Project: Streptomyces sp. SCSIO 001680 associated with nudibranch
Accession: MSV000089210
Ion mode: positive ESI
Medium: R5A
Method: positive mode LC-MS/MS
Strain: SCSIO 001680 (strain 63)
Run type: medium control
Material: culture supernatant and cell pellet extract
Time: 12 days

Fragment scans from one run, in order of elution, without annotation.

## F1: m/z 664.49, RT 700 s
- large (> 10 %): 81.16, 95.17, 97.18, 109.18, 123.19, 137.20, 523.47, 664.49
- small (≤ 10 %): 254.28, 299.28

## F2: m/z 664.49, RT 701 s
- large (> 10 %): 81.16, 95.17, 109.18, 123.19, 523.47, 664.49
- small (≤ 10 %): 137.20, 268.29, 299.28

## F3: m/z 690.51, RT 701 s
- large (> 10 %): 83.18, 95.17, 109.18, 123.19, 268.29, 549.49, 551.50, 690.50
- small (≤ 10 %): 137.20, 151.20

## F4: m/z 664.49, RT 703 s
- large (> 10 %): 81.16, 83.18, 95.17, 97.18, 109.18, 111.19, 123.19, 523.47, 664.49
- small (≤ 10 %): 137.20, 207.25, 254.28, 299.28

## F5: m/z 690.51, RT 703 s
- large (> 10 %): 81.16, 95.17, 268.29, 549.49, 551.51, 690.50
- small (≤ 10 %): 123.19, 137.20, 299.28

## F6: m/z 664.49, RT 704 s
- large (> 10 %): 81.16, 85.19, 95.17, 97.18, 109.18, 123.19, 523.48, 664.49
- small (≤ 10 %): 137.20, 254.28, 299.28

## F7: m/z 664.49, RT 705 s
- large (> 10 %): 81.16, 85.19, 95.17, 97.18, 109.18, 123.19, 137.20, 523.47, 664.49
- small (≤ 10 %): 254.28, 299.28

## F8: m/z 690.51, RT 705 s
- large (> 10 %): 81.16, 95.17, 109.18, 123.19, 268.29, 549.49, 551.50, 690.50
- small (≤ 10 %): 137.20, 151.21

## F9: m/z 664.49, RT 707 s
- large (> 10 %): 81.16, 95.17, 97.18, 109.18, 111.19, 123.19, 523.47, 664.49
- small (≤ 10 %): 137.20, 254.28, 299.28

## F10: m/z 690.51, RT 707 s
- large (> 10 %): 81.16, 95.17, 109.18, 123.19, 268.29, 549.49, 551.50, 690.50
- small (≤ 10 %): 69.17, 135.18, 151.21

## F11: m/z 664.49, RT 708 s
- large (> 10 %): 81.16, 95.17, 97.18, 109.18, 123.19, 523.47, 664.49
- small (≤ 10 %): 137.20, 211.25, 254.28, 299.28

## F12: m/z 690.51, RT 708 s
- large (> 10 %): 81.16, 95.17, 109.18, 123.19, 268.29, 549.49, 690.50
- small (≤ 10 %): 69.17, 137.20, 151.21

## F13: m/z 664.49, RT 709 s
- large (> 10 %): 81.16, 95.17, 97.18, 109.18, 123.19, 523.48, 664.49
- small (≤ 10 %): 111.19, 137.20, 151.21, 254.28, 268.29, 299.28

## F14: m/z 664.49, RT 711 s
- large (> 10 %): 81.16, 95.17, 97.18, 109.18, 123.19, 523.47, 664.49
- small (≤ 10 %): 67.16, 137.20, 254.28, 299.28

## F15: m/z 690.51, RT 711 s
- large (> 10 %): 81.16, 95.17, 109.18, 123.19, 268.29, 549.49, 551.50, 690.50
- small (≤ 10 %): 137.20, 151.21

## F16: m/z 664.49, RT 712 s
- large (> 10 %): 81.16, 95.17, 97.18, 109.18, 111.19, 523.47, 664.49
- small (≤ 10 %): 123.19, 137.20, 254.28, 299.28

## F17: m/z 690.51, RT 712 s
- large (> 10 %): 81.16, 95.17, 109.18, 123.19, 268.29, 549.49, 551.50, 690.51
- small (≤ 10 %): 69.17, 137.20

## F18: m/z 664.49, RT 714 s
- large (> 10 %): 81.16, 95.17, 97.18, 109.18, 123.19, 523.48, 664.49
- small (≤ 10 %): 137.20, 151.21, 211.25, 254.28, 268.29, 285.27

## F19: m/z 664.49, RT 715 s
- large (> 10 %): 81.16, 95.17, 97.18, 109.18, 123.19, 523.48, 664.49
- small (≤ 10 %): 137.20, 254.28, 268.29, 285.27

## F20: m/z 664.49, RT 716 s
- large (> 10 %): 81.16, 83.18, 85.19, 95.17, 97.18, 109.18, 111.19, 123.19, 137.20, 523.48, 664.49
- small (≤ 10 %): 71.19, 211.25, 254.28, 299.28

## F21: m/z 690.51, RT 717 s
- large (> 10 %): 81.16, 95.17, 109.18, 123.19, 268.29, 549.49, 551.51, 690.50
- small (≤ 10 %): 69.17, 137.20, 151.21, 299.28

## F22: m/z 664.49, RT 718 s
- large (> 10 %): 81.16, 83.18, 95.17, 97.18, 109.18, 123.19, 523.48, 664.49
- small (≤ 10 %): 111.19, 137.20, 151.21, 254.28, 268.29, 299.28

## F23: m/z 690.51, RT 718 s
- large (> 10 %): 81.16, 95.17, 109.18, 123.19, 268.29, 549.49, 551.50, 690.50
- small (≤ 10 %): 137.20, 151.21, 299.28

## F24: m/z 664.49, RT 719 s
- large (> 10 %): 81.16, 95.17, 97.18, 109.18, 123.19, 523.47, 664.49
- small (≤ 10 %): 111.19, 137.20, 207.25, 254.28, 268.29, 285.27

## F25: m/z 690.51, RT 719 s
- large (> 10 %): 83.18, 95.17, 109.18, 123.19, 549.49, 551.50, 690.50
- small (≤ 10 %): 67.16, 135.18, 151.21, 268.29

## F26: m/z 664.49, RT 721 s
- large (> 10 %): 81.16, 85.19, 95.17, 97.18, 109.18, 111.19, 123.19, 523.47, 664.49
- small (≤ 10 %): 137.20, 254.28, 268.29, 299.28

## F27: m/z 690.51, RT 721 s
- large (> 10 %): 81.16, 95.17, 109.18, 123.19, 268.29, 549.49, 551.50, 690.50
- small (≤ 10 %): 69.17, 137.20, 151.21, 299.28

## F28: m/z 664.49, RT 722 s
- large (> 10 %): 81.16, 95.17, 97.18, 109.18, 123.19, 523.48, 664.49
- small (≤ 10 %): 111.19, 137.20, 254.28, 268.29, 299.28

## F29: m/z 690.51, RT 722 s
- large (> 10 %): 81.16, 95.17, 109.18, 123.19, 549.49, 551.50, 690.51
- small (≤ 10 %): 69.17, 137.20, 268.29, 299.28

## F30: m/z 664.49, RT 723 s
- large (> 10 %): 81.16, 95.17, 97.18, 109.18, 123.19, 523.47, 664.49
- small (≤ 10 %): 111.19, 137.20, 254.28, 268.29, 299.28
